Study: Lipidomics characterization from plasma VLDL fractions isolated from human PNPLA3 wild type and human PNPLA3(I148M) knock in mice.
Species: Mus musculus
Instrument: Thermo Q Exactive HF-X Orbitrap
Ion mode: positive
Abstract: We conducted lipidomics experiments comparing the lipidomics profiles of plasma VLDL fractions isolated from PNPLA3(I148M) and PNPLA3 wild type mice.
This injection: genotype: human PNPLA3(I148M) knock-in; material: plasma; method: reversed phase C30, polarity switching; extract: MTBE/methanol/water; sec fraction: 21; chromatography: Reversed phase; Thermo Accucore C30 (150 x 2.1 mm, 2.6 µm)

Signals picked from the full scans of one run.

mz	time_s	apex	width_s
443.1831	1292	3.9e5	15
227.1003	1292	3.3e5	17
409.3120	1292	2.9e5	17
226.0992	1292	2.4e5	16
444.3237	1292	2.0e5	12
751.6332	1292	1.8e5	10
770.6909	1293	2.2e5	14
743.6784	1293	1.9e5	12
688.6036	1294	3.4e5	4
283.2245	1294	2.8e5	17
221.1012	1294	1.9e5	15
686.4394	1294	1.8e5	11
563.5339	1294	1.8e5	5
341.1570	1294	1.6e5	7
344.1763	1294	3.3e5	17
986.8917	1294	2.5e5	18
331.2092	1294	1.9e5	12
406.2931	1294	1.7e5	18
940.8322	1294	1.7e5	6
858.7917	1295	4.7e5	5
243.1816	1295	2.1e5	19
483.4088	1296	5.0e5	353
923.7462	1296	4.5e5	4
225.9569	1296	3.6e5	11
214.2165	1296	3.1e5	39
415.3030	1296	2.4e5	16
747.5236	1297	5.2e5	73
225.7063	1297	5.1e5	12
225.9500	1297	4.4e5	12
246.1203	1297	2.6e5	76
765.7197	1297	2.2e5	57
231.1198	1297	2.0e5	8
319.1725	1298	4.6e5	244
421.3515	1298	3.0e5	9
645.6659	1298	2.8e5	77
327.1777	1298	2.8e5	32
294.1552	1298	2.6e5	25
239.1044	1298	2.4e5	14
235.1301	1298	2.4e5	42
673.6965	1298	2.4e5	18
295.2127	1298	2.3e5	30
248.1868	1298	2.1e5	12
286.2375	1298	2.0e5	9
995.8010	1299	4.6e5	5
213.1598	1299	4.3e5	350
280.0966	1299	4.2e5	10
512.3013	1299	3.4e5	243
1071.9392	1299	3.3e5	13
713.6557	1299	3.2e5	8
906.7633	1299	3.0e5	7
351.3298	1299	2.7e5	47
769.7154	1299	2.6e5	5
420.3319	1299	2.5e5	13
204.1595	1299	2.1e5	85
665.5989	1300	3.5e5	12
364.3422	1300	3.3e5	240
201.1598	1300	3.3e5	230
686.6574	1300	3.1e5	13
964.9112	1300	3.1e5	24
261.0658	1300	2.5e5	128
255.1450	1300	2.3e5	57
477.4782	1300	1.8e5	11
407.3353	1300	1.8e5	11
270.1425	1300	1.6e5	19
997.8113	1301	5.1e5	9
958.8455	1301	3.9e5	11
871.7165	1301	3.1e5	5
212.6980	1301	3.8e5	5
893.8306	1301	3.6e5	4
365.1360	1301	3.2e5	60
785.6877	1301	3.2e5	15
248.1242	1301	2.3e5	238
483.2720	1301	2.2e5	22
432.2383	1301	2.1e5	65
875.7536	1302	2.2e5	25
263.1865	1302	1.8e5	32
240.1085	1302	1.8e5	3
202.1438	1302	1.8e5	40
475.3936	1302	1.7e5	6
373.1832	1303	2.5e5	37
202.1381	1303	2.2e5	44
701.5826	1303	2.0e5	5
229.1913	1303	1.5e5	6
551.5035	1304	4.7e5	8
938.8177	1304	3.8e5	5
1023.8316	1304	2.6e5	4
675.6587	1304	2.5e5	26
725.6882	1304	2.5e5	63
278.1601	1304	2.2e5	9
217.1199	1304	2.0e5	31
214.1802	1304	1.6e5	23
990.8641	1305	2.5e5	18
976.8648	1305	1.9e5	4
408.3318	1305	1.6e5	9
934.8275	1306	3.7e5	4
384.3472	1306	2.3e5	18
791.6895	1306	2.0e5	18
876.9015	1307	2.4e5	4
257.1607	1307	2.3e5	13
287.1466	1308	2.1e5	60
